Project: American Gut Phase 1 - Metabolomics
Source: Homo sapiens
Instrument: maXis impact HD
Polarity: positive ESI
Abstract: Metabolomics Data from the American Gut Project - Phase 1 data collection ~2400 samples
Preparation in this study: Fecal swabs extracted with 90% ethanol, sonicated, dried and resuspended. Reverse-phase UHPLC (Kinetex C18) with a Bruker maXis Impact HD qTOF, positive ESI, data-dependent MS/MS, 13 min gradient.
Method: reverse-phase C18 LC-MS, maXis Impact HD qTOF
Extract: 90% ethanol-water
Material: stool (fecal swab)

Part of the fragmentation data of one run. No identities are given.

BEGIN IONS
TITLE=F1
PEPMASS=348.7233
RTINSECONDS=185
89.0584 100
133.0849 73
177.1124 44
166.0889 30
144.0760 29
221.1389 24
188.1015 14
124.0793 12
199.1232 12
155.0978 11
102.0661 11
340.2104 11
80.0529 9
210.1169 9
146.0944 7
347.1758 7
87.0422 6
134.0878 6
END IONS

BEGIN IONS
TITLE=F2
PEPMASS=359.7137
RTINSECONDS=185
89.0580 100
133.0852 66
166.0895 60
144.0768 43
188.1024 42
351.2027 40
337.1688 35
210.1153 27
233.0692 23
177.1113 21
232.1323 18
277.0908 13
207.0512 13
321.1238 11
145.0143 11
251.0807 10
189.0441 10
315.1573 10
END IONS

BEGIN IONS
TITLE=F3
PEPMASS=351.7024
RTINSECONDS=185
89.0581 100
144.0767 71
133.0851 69
166.0901 46
188.1030 38
177.1121 33
210.1155 10
90.0618 6
134.0891 6
221.1367 6
265.1636 5
232.1275 5
87.0425 4
178.1131 4
END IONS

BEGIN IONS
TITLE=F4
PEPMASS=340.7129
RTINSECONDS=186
89.0583 100
133.0854 86
177.1113 44
155.0994 30
102.0666 27
124.0797 25
80.0535 24
199.1263 16
221.1407 11
146.0943 11
111.0716 8
87.0429 7
90.0630 5
134.0899 5
END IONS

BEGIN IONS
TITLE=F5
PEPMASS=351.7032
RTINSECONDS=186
89.0581 100
166.0896 55
144.0765 54
133.0846 46
188.1033 26
210.1166 19
177.1115 15
221.1367 11
90.0618 6
331.1708 6
87.0428 4
END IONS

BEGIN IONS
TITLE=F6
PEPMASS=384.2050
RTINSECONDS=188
384.2052 100
89.0585 9
381.6983 6
188.1028 5
382.1955 4
144.0774 4
166.0879 3
133.0840 3
373.7173 3
373.2182 3
177.1124 3
210.1184 2
382.6996 2
232.1286 2
122.0642 1
219.1259 1
90.0613 1
254.1421 1
END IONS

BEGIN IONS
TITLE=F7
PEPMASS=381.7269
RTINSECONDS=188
89.0583 100
133.0850 68
188.1028 44
373.2100 43
166.0894 42
177.1100 41
210.1167 31
144.0752 27
254.1432 20
362.7265 20
221.1375 19
232.1295 19
373.7150 16
359.1816 16
233.0680 14
189.0456 11
134.0887 10
251.0808 10
END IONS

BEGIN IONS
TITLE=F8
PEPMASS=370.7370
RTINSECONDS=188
89.0581 100
133.0857 82
177.1120 57
144.0759 18
166.0908 16
221.1366 15
155.0988 15
188.1026 12
362.2266 11
199.1267 10
87.0417 10
102.0670 9
369.1826 9
178.1162 7
210.1159 7
134.0885 6
243.1550 6
362.7246 6
END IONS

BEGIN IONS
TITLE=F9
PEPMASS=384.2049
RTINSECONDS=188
384.2056 100
89.0582 9
381.6985 7
133.0846 6
166.0910 3
382.1987 3
177.1107 3
373.2144 3
373.7154 2
188.1045 2
210.1138 2
232.1324 2
144.0775 1
221.1365 1
382.7010 1
359.6826 1
251.0808 1
277.0914 1
END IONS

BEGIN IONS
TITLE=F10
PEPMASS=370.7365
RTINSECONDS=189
89.0579 100
133.0854 73
177.1110 49
144.0758 27
155.0987 25
221.1390 19
188.1029 17
166.0899 15
124.0799 14
199.1275 12
362.2211 11
210.1149 11
102.0677 10
80.0532 10
146.0928 8
265.1651 6
232.1286 5
168.1070 5
END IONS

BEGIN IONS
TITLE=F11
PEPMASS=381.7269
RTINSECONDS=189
89.0580 100
133.0839 45
373.2153 45
166.0887 30
188.1023 28
177.1122 26
144.0764 25
210.1165 25
359.1830 16
254.1416 14
373.7118 11
232.1275 11
233.0685 10
221.1381 9
207.0522 8
277.0934 8
189.0425 7
134.0874 7
END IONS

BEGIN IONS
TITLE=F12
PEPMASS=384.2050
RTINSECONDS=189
384.2050 100
89.0587 8
381.6964 7
144.0766 6
133.0853 5
382.1996 3
373.7230 3
177.1123 3
166.0876 3
188.1094 2
90.0633 2
329.6847 1
145.0816 1
265.1614 1
210.1159 1
232.1327 1
111.0435 1
373.2088 1
END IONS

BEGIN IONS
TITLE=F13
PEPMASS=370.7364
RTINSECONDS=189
89.0583 100
133.0852 62
177.1115 45
221.1383 27
155.0997 21
199.1278 18
124.0799 17
144.0768 16
362.2256 16
188.1029 14
102.0668 11
166.0890 10
134.0903 7
265.1662 7
178.1173 6
362.7245 6
80.0544 6
210.1159 6
END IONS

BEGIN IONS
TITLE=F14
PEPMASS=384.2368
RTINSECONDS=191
133.0849 100
89.0581 99
177.1122 52
155.0986 32
102.0662 21
124.0795 18
221.1380 13
80.0526 13
199.1221 9
87.0429 7
146.0927 7
168.1066 6
90.0615 5
END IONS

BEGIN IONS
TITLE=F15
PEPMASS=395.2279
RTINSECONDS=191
89.0581 100
133.0850 87
144.0768 57
166.0896 54
188.1033 40
177.1118 38
210.1159 26
221.1379 13
87.0424 11
102.0672 10
199.1248 10
232.1283 9
155.0989 7
395.2293 7
80.0529 6
90.0613 6
384.2333 5
265.1682 5
END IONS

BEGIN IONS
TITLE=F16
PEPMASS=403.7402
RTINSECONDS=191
89.0580 100
133.0853 66
395.2274 65
188.1035 62
177.1124 54
166.0913 46
144.0769 37
210.1177 34
384.2377 25
254.1433 22
232.1271 19
87.0430 18
189.0432 17
221.1368 14
207.0529 14
233.0699 12
178.1169 12
395.7312 12
END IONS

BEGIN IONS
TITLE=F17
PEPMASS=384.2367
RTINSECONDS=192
89.0581 100
133.0850 97
177.1118 56
155.0981 34
102.0661 22
199.1255 22
124.0798 18
221.1385 13
146.0939 13
80.0533 9
243.1502 5
111.0713 5
265.1684 4
87.0423 4
90.0617 4
168.1081 4
END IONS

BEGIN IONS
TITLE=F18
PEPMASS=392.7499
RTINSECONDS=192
89.0584 100
133.0856 95
177.1115 66
221.1392 34
166.0899 31
144.0774 23
199.1269 23
102.0667 21
188.1038 18
80.0527 18
155.0995 18
210.1173 14
87.0414 14
124.0800 13
232.1297 11
134.0873 9
243.1523 9
384.2405 8
END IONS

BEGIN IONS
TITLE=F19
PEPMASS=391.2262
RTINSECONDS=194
133.0857 100
89.0574 52
103.0361 38
177.1116 36
221.1392 31
199.1316 28
102.0664 22
146.0936 19
155.0988 17
80.0517 15
384.7397 14
134.0883 12
113.0579 12
371.2257 10
87.0418 8
241.0921 8
250.8540 8
190.1207 8
END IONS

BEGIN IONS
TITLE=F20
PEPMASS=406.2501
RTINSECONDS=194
133.0854 100
89.0578 96
177.1124 53
155.0982 29
124.0788 24
199.1243 20
102.0670 16
221.1384 13
80.0530 12
87.0424 8
146.0910 7
265.1650 5
178.1148 5
134.0899 5
131.0695 5
END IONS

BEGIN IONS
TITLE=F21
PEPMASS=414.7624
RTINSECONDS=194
89.0583 100
133.0850 82
177.1112 40
166.0900 27
144.0761 19
188.1013 18
221.1373 16
413.2095 16
199.1263 16
155.0987 14
243.1525 11
210.1153 10
406.2550 10
102.0680 7
131.0690 6
87.0411 5
406.7486 5
232.1326 5
END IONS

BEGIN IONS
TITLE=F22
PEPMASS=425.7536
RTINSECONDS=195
89.0582 100
133.0848 74
417.2412 61
166.0912 38
144.0765 34
177.1127 32
210.1161 32
188.1014 29
221.1372 24
232.1317 23
254.1438 21
417.7417 19
189.0442 13
233.0695 11
87.0421 11
406.2484 10
406.7461 9
199.1225 8
END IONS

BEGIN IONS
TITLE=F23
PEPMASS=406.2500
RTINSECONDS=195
89.0584 100
133.0854 95
177.1118 58
155.0984 27
199.1250 19
102.0664 18
221.1372 16
124.0804 14
146.0938 14
87.0424 10
80.0523 9
90.0616 6
134.0898 6
175.0954 5
168.1070 5
243.1485 5
131.0686 5
178.1120 4
END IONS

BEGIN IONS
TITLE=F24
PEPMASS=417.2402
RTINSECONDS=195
89.0577 100
133.0855 81
166.0901 44
177.1098 43
144.0763 42
221.1386 23
188.1036 20
210.1151 16
232.1302 11
102.0665 11
254.1406 9
417.2410 9
155.1024 9
124.0776 8
199.1247 8
80.0524 7
90.0610 6
134.0877 6
END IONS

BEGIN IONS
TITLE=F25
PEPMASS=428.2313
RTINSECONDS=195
428.2308 100
89.0584 12
425.7243 11
133.0858 8
188.1026 7
417.2412 6
210.1144 5
177.1121 5
166.0907 5
425.2257 3
426.2259 3
232.1306 2
221.1369 2
254.1387 1
134.0916 1
261.1237 1
418.2422 1
417.7351 1
END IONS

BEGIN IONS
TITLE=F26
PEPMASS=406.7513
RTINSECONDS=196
89.0580 100
133.0845 83
177.1112 54
155.0976 39
80.0531 26
124.0800 19
102.0684 17
199.1246 15
168.1063 10
243.1537 10
221.1367 9
134.0888 9
265.1650 9
146.0931 6
87.0423 6
175.0973 6
186.0983 5
91.0743 4
END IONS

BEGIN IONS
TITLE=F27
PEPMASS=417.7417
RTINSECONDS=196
133.0842 100
89.0572 91
144.0770 71
188.1010 69
177.1101 45
210.1162 27
166.0885 26
221.1398 16
283.1049 16
232.1278 15
155.1011 15
134.0874 15
309.1997 14
357.1974 13
263.1625 12
265.1566 12
90.0200 11
362.7306 11
END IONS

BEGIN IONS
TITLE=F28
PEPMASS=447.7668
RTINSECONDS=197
89.0577 100
133.0848 77
439.2541 62
166.0894 46
177.1112 45
188.1038 35
232.1317 35
439.7537 35
210.1168 32
144.0777 29
254.1397 28
221.1371 26
428.2606 23
440.2550 19
155.1001 14
277.0923 13
134.0890 12
436.7698 12
END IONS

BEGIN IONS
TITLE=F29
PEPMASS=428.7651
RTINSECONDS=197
133.0848 100
89.0581 85
177.1107 70
155.0980 34
199.1259 23
221.1385 17
102.0671 12
124.0794 11
80.0531 11
87.0442 8
146.0949 8
134.0892 6
131.0695 6
178.1147 6
164.1037 5
168.1091 4
END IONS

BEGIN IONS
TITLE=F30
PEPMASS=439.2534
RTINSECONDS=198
89.0581 100
133.0852 75
177.1116 43
166.0901 41
188.1030 32
144.0764 30
210.1165 21
221.1386 15
232.1289 14
87.0426 12
265.1652 12
199.1243 12
254.1435 11
134.0884 11
155.0984 10
439.2535 9
80.0537 7
243.1542 6
END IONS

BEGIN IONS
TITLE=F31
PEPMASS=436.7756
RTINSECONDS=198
89.0584 100
133.0853 68
177.1119 41
435.2211 21
144.0774 20
221.1385 19
166.0904 16
155.0991 15
210.1160 13
199.1269 12
87.0424 11
428.2537 10
134.0865 7
188.1040 7
243.1511 7
90.0633 6
131.0704 6
428.7710 6
END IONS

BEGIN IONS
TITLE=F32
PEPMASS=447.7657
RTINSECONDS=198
133.0856 100
89.0581 83
439.2572 72
177.1107 55
188.1032 35
210.1172 33
439.7548 33
144.0774 29
166.0888 24
232.1273 18
221.1402 17
428.2658 14
277.0960 14
131.0713 13
262.1290 13
155.1022 12
254.1369 12
276.1580 11
END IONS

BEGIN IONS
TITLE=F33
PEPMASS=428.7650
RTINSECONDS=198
89.0580 100
133.0849 89
177.1116 64
155.0985 25
124.0783 17
199.1264 17
221.1393 17
102.0667 15
146.0935 14
80.0523 13
87.0430 11
134.0878 10
111.0723 7
168.1062 5
243.1530 5
103.0362 5
117.0866 4
END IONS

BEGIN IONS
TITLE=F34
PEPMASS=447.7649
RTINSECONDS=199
89.0579 100
177.1109 67
133.0854 63
439.2544 45
221.1386 44
166.0896 42
417.2403 30
188.0991 28
87.0422 26
103.0374 26
210.1168 24
217.1009 21
428.7640 21
232.1288 19
173.0784 18
189.0432 16
155.0954 16
175.0861 16
END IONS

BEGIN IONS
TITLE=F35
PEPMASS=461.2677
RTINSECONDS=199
89.0579 100
133.0859 71
177.1117 40
166.0899 33
188.1031 30
144.0778 28
210.1161 22
232.1302 16
221.1429 16
199.1253 13
155.0971 12
87.0422 10
265.1635 9
254.1428 8
175.0944 7
450.2731 7
461.2646 7
124.0798 6
END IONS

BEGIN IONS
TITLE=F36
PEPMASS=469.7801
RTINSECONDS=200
89.0579 100
133.0850 84
461.2681 74
232.1300 54
177.1131 46
144.0771 31
188.1033 31
221.1373 28
210.1173 26
458.7915 25
461.7686 25
166.0871 24
254.1421 23
87.0420 22
102.0670 13
178.1120 12
207.0512 12
450.7805 12
END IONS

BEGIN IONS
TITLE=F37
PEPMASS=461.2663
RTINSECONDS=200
89.0582 100
133.0854 96
177.1117 50
166.0906 35
188.1031 30
210.1167 24
144.0769 22
221.1372 18
87.0418 13
199.1242 13
232.1310 13
461.2682 9
243.1521 9
175.0971 8
450.2758 7
80.0520 6
254.1415 6
265.1600 6
END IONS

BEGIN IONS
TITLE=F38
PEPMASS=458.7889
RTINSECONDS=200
89.0583 100
133.0850 95
177.1130 76
457.2339 39
166.0898 25
221.1363 23
188.1004 21
144.0746 18
199.1270 15
87.0413 15
80.0534 14
210.1157 12
155.1007 12
265.1628 11
450.2757 11
254.1421 10
131.0722 9
124.0811 7
END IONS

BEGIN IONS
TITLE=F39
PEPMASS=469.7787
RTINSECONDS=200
133.0848 100
89.0576 74
461.2664 48
166.0904 33
210.1157 28
177.1115 27
254.1423 19
188.1030 18
458.7946 18
469.7853 17
447.2347 16
461.7736 16
221.1382 14
232.1273 12
276.1504 12
298.1700 11
124.0792 11
189.0405 11
END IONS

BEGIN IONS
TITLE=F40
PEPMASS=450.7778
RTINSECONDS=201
89.0582 100
133.0847 90
177.1117 80
221.1389 38
199.1254 35
155.0980 34
124.0791 30
80.0531 23
102.0663 21
134.0871 11
243.1515 10
131.0715 8
87.0422 8
168.1069 8
146.0925 8
175.0945 7
103.0328 6
265.1655 5
END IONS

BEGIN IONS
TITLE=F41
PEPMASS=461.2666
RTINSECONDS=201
133.0846 100
89.0573 93
177.1109 43
188.1040 39
144.0764 37
166.0884 30
221.1378 26
210.1182 25
199.1239 20
232.1298 20
265.1616 20
461.2671 13
155.0971 11
254.1469 10
87.0420 10
178.1163 10
458.7871 10
276.1560 8
END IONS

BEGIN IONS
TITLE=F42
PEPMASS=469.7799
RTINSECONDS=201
89.0580 100
133.0842 93
461.2711 92
166.0895 74
177.1107 43
188.1012 41
210.1172 40
232.1291 39
217.1059 28
155.1000 27
461.7721 25
103.0393 25
144.0744 20
221.1440 17
90.0613 16
251.0782 15
298.1649 15
417.2412 14
END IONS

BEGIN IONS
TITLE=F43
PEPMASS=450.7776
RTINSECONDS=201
133.0848 100
89.0580 87
177.1105 60
199.1255 32
102.0665 19
155.0977 19
221.1379 18
146.0935 12
90.0631 12
134.0876 10
103.0386 9
133.0628 6
175.0975 6
131.0723 6
80.0516 5
87.0406 5
362.0809 5
246.9683 5
END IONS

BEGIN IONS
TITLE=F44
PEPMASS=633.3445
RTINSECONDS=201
633.3409 100
89.0574 33
630.8343 31
631.3408 23
630.3272 20
622.3508 14
622.8441 14
393.2135 14
177.1137 13
305.1587 8
233.0700 7
481.2689 7
623.3488 7
133.0865 6
437.2272 6
217.1065 5
199.0956 5
273.0688 5
END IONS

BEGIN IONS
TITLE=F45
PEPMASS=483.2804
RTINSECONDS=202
89.0582 100
133.0855 98
177.1103 68
144.0770 49
166.0905 38
188.1031 37
210.1165 25
221.1396 24
243.1509 24
480.2521 15
232.1306 13
483.2875 13
199.1269 12
481.2584 11
155.0966 10
254.1429 9
472.7950 9
131.0689 9
END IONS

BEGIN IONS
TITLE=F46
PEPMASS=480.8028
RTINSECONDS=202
133.0843 100
89.0581 85
479.2501 62
144.0762 40
177.1125 37
166.0901 29
210.1157 18
87.0418 17
221.1373 14
155.0994 14
199.1230 13
243.1526 12
265.1653 11
102.0683 9
188.0995 9
222.1420 7
178.1165 6
131.0637 6
END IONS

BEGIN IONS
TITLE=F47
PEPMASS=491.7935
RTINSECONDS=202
89.0594 100
133.0858 77
483.2840 61
483.7834 47
177.1120 45
210.1150 37
254.1434 29
232.1326 28
166.0877 21
144.0771 18
87.0422 18
221.1395 13
188.1009 11
480.8091 10
265.1631 9
439.2483 9
484.2825 9
276.1598 8
END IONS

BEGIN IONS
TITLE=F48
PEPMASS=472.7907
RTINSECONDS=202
133.0855 100
89.0581 86
177.1115 63
221.1381 38
199.1262 20
155.0996 19
124.0793 15
102.0671 14
87.0427 11
146.0931 10
80.0534 9
243.1537 8
134.0885 8
90.0621 7
117.0917 6
178.1143 5
131.0687 5
END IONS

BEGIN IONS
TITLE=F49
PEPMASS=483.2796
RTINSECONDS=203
89.0584 100
133.0852 60
177.1120 54
188.1029 35
166.0911 29
210.1177 22
232.1280 20
144.0755 20
221.1380 18
199.1255 13
87.0424 11
483.2784 9
276.1541 8
134.0903 8
254.1426 7
481.2649 7
283.1723 6
265.1644 5
END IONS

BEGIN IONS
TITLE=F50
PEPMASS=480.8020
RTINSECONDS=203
89.0582 100
133.0843 89
479.2444 54
177.1125 37
144.0768 25
199.1261 24
221.1359 24
166.0902 22
188.1039 17
254.1430 15
243.1531 12
472.2900 12
102.0674 10
155.0976 10
90.0626 9
210.1151 9
232.1309 9
276.1583 8
END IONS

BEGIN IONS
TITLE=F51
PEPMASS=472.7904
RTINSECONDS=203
133.0853 100
89.0580 87
177.1122 70
155.0988 42
124.0790 25
199.1267 21
221.1386 21
87.0427 17
102.0668 17
175.0961 14
146.0909 11
243.1516 10
168.1042 9
265.1683 8
254.1386 7
125.0810 5
222.1385 5
178.1128 4
END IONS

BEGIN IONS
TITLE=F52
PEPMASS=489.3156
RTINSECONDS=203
89.0586 100
133.0854 86
177.1131 59
483.2769 52
487.2666 47
221.1374 32
144.0767 29
232.1322 27
487.7589 21
483.7826 15
210.1167 14
188.1036 12
472.2839 12
199.1270 11
375.1919 11
472.7892 11
195.0904 10
166.0895 9
END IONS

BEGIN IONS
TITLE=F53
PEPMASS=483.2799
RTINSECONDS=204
89.0584 100
133.0858 81
177.1112 71
166.0893 37
188.1042 35
144.0764 26
221.1390 24
232.1310 24
210.1137 18
155.0985 16
102.0665 15
276.1512 14
481.2665 13
199.1222 12
178.1143 10
254.1480 10
483.2792 9
90.0602 8
END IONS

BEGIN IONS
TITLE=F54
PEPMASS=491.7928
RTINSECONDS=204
133.0854 100
89.0571 89
483.2810 60
483.7810 58
166.0913 38
232.1275 37
144.0789 35
188.1039 35
484.2874 32
254.1396 29
103.0394 25
210.1126 24
251.0744 22
472.2929 22
173.0809 21
219.1211 21
480.8017 21
134.0884 19
END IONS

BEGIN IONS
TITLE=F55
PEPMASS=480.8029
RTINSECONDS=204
89.0582 100
133.0850 89
177.1123 61
221.1377 33
103.0375 20
479.2423 20
199.1275 19
188.1057 17
243.1511 16
144.0747 14
265.1639 14
166.0880 14
232.1299 14
155.0975 13
472.2839 12
480.8009 11
90.0616 9
157.0812 9
END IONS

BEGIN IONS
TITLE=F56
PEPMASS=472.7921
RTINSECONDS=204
133.0851 100
177.1118 91
89.0580 82
221.1362 32
155.0996 28
243.1575 22
124.0800 15
102.0659 13
87.0417 13
199.1202 11
80.0525 9
108.1024 8
237.1371 8
168.1108 7
171.0979 7
287.1780 7
309.1987 6
239.1479 6
END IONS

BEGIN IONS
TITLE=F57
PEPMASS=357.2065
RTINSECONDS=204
357.2016 100
187.1097 14
321.1793 10
166.0958 10
173.0983 9
97.0635 8
99.0425 8
341.1878 7
327.9170 7
337.1756 7
207.0074 7
215.1063 7
174.8956 6
187.9182 6
225.1251 6
213.1449 6
239.1475 6
259.1629 6
END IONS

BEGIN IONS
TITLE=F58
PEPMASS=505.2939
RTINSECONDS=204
89.0585 100
133.0851 71
177.1127 47
188.1033 38
232.1290 35
166.0902 35
210.1171 31
221.1405 26
144.0768 18
199.1240 16
87.0416 12
276.1562 12
254.1418 10
265.1629 10
505.3008 9
134.0886 8
155.0972 7
80.0538 7
END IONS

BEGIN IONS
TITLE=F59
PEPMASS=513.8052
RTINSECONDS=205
133.0856 100
89.0576 93
505.2903 70
513.8040 46
232.1290 46
177.1128 30
505.7936 30
221.1396 25
254.1419 23
210.1192 21
166.0868 18
188.1023 17
276.1543 17
144.0772 16
512.2569 14
494.3012 13
503.3179 11
102.0660 9
END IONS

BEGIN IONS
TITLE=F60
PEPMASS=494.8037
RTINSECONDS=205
133.0852 100
89.0582 90
177.1115 59
155.0991 48
102.0665 26
199.1275 22
221.1392 21
124.0812 20
80.0533 16
87.0418 9
243.1492 9
134.0891 7
178.1149 7
90.0610 6
265.1656 5
103.0382 5
219.1209 5
188.1014 5
END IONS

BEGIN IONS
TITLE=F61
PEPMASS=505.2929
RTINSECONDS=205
133.0853 100
89.0580 86
177.1118 64
166.0911 34
210.1170 29
232.1284 25
144.0767 24
188.1028 22
221.1400 21
131.0704 11
124.0807 11
265.1650 11
505.2919 10
276.1617 9
134.0869 8
87.0415 8
298.1718 7
102.0669 6
END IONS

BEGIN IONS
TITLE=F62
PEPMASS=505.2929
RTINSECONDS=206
89.0583 100
133.0843 86
177.1127 56
188.1044 40
210.1149 35
221.1407 32
232.1289 30
144.0757 28
166.0905 26
505.2899 17
102.0669 15
87.0422 14
243.1491 12
199.1266 11
155.0986 11
178.1168 8
502.2626 8
131.0682 8
END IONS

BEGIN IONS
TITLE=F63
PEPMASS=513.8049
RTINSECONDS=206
89.0585 100
505.2947 89
133.0853 80
177.1107 63
513.8073 50
505.7969 49
221.1404 39
188.1035 31
87.0425 28
232.1282 26
254.1494 25
276.1516 23
173.0798 16
166.0963 16
189.0410 15
503.3201 14
243.1519 13
144.0789 13
END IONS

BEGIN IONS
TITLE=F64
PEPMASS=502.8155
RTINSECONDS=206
89.0578 100
133.0851 94
177.1121 52
144.0776 25
221.1355 24
188.1050 23
87.0425 21
210.1161 19
243.1487 18
199.1285 17
155.0994 15
163.0988 13
166.0880 13
494.2993 10
135.0184 10
309.1898 9
80.0527 9
124.0795 9
END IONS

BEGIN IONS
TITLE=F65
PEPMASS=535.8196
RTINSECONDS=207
133.0852 100
89.0584 86
527.3054 71
527.8100 51
177.1122 40
188.1044 31
166.0895 30
524.8253 29
254.1434 26
210.1154 21
144.0782 21
528.3045 20
276.1620 17
199.1214 15
243.1476 13
534.2599 13
320.1829 13
525.3335 12
END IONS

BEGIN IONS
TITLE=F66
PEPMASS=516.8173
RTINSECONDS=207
133.0860 100
177.1118 72
89.0578 62
221.1358 28
80.0534 22
155.0987 21
199.1250 18
243.1506 16
102.0661 15
124.0811 12
87.0419 10
265.1640 7
131.0695 6
146.0921 5
END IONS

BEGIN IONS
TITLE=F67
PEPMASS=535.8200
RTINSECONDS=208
133.0843 100
89.0584 89
527.3063 70
527.8037 60
166.0908 54
535.8162 54
254.1441 39
188.1037 39
177.1134 36
232.1308 27
210.1178 25
524.8244 23
193.0503 23
144.0763 17
525.3467 16
111.0751 14
533.8488 12
276.1589 12
END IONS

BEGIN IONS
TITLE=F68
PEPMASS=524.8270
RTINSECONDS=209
133.0846 100
89.0586 97
177.1118 90
166.0877 33
144.0731 32
103.0369 29
199.1241 27
523.2750 25
265.1633 23
516.3177 22
102.0676 22
221.1337 22
155.0958 21
243.1556 18
210.1167 18
254.1412 16
483.2430 16
87.0416 15
END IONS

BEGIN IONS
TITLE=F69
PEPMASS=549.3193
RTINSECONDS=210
133.0851 100
89.0584 87
188.1032 50
177.1121 36
221.1389 31
166.0899 27
232.1301 24
144.0775 24
549.3210 18
276.1575 16
210.1186 16
254.1440 15
547.3400 10
117.0892 9
199.1247 7
243.1497 6
178.1169 6
155.1024 6
END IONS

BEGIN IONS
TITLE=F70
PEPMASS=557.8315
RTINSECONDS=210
557.8326 100
549.3181 82
133.0847 63
177.1112 58
89.0580 53
549.8197 36
166.0908 32
144.0774 21
547.3497 19
276.1580 18
550.3262 18
232.1282 17
546.8394 16
555.3591 16
221.1396 14
555.8473 14
254.1454 12
309.1955 12
END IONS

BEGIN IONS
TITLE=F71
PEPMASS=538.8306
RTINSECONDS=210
89.0579 100
133.0849 83
177.1117 73
221.1384 32
155.0991 31
199.1246 30
124.0805 18
243.1534 15
80.0529 14
87.0429 13
146.0940 11
309.1875 9
168.1071 9
133.0581 8
102.0664 7
131.0749 7
175.0967 6
265.1683 6
END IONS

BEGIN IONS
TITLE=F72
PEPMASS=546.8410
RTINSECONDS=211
133.0849 100
89.0580 91
177.1103 43
545.2847 33
166.0885 31
221.1381 29
210.1154 27
155.1011 23
87.0421 22
254.1422 17
265.1649 16
117.0892 13
309.1926 13
232.1300 12
175.0961 11
144.0782 11
243.1525 11
188.1059 10
END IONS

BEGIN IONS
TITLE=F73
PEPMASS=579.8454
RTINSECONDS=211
579.8471 100
89.0583 85
133.0856 66
571.3322 61
177.1112 42
571.8347 33
221.1411 20
265.1638 19
577.3633 17
232.1286 14
144.0795 12
577.8608 12
568.8517 12
193.0476 11
298.1659 11
210.1169 10
237.0763 10
572.3287 9
END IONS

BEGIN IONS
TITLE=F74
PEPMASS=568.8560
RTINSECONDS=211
89.0583 100
567.2991 76
133.0846 71
177.1129 65
210.1175 36
188.1030 26
166.0908 25
221.1364 22
568.8483 19
87.0410 13
274.1785 12
298.1713 11
155.0971 11
134.0910 11
232.1307 10
175.0947 9
265.1676 9
560.3473 9
END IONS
